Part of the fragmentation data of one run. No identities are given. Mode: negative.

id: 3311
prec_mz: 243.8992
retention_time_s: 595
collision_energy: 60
masses: [61.987]
heights: [999]

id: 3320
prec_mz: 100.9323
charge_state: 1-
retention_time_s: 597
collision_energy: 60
masses: [99.924, 100.925, 100.932, 100.959]
heights: [999, 81, 66, 25]

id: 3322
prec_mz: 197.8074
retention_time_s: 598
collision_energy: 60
masses: [61.987, 97.930, 162.838, 171.091, 173.792]
heights: [999, 145, 553, 97, 115]

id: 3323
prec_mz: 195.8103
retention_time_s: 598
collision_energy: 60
masses: [58.806, 59.829, 61.251, 86.092, 97.670, 98.042, 160.841, 172.508, 183.540, 191.528]
heights: [363, 403, 409, 387, 431, 429, 999, 526, 485, 501]

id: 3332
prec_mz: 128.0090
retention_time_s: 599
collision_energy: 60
masses: [54.086, 73.053, 99.924, 106.142]
heights: [765, 947, 999, 934]

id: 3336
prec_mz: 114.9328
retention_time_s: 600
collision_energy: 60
masses: [97.930, 99.924]
heights: [69, 999]

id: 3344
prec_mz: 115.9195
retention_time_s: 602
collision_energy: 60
masses: [99.924, 100.924, 115.919]
heights: [999, 55, 135]

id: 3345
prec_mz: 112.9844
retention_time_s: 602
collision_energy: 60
masses: [97.930]
heights: [999]

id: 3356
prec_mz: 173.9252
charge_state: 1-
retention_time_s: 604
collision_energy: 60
masses: [61.953, 61.987, 99.924, 116.927]
heights: [76, 141, 999, 166]

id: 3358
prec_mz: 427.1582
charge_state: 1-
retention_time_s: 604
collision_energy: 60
masses: [99.924, 100.932, 115.920, 116.927]
heights: [999, 111, 320, 328]

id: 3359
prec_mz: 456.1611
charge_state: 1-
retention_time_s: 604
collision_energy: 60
masses: [70.043, 99.924, 179.053, 314.159]
heights: [73, 999, 101, 82]

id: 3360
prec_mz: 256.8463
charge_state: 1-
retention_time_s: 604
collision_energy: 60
masses: [61.987, 62.082, 99.924, 116.927]
heights: [62, 42, 999, 741]

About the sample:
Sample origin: Rattus norvegicus
Mass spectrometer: Thermo Q Exactive Orbitrap
Time: 2 weeks
Material: feces
Health: CCl4-induced liver fibrosis
Treatment: normal saline (CCl4 model control)
Sample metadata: concentration: 0.90%; sample source: normal saline
Project: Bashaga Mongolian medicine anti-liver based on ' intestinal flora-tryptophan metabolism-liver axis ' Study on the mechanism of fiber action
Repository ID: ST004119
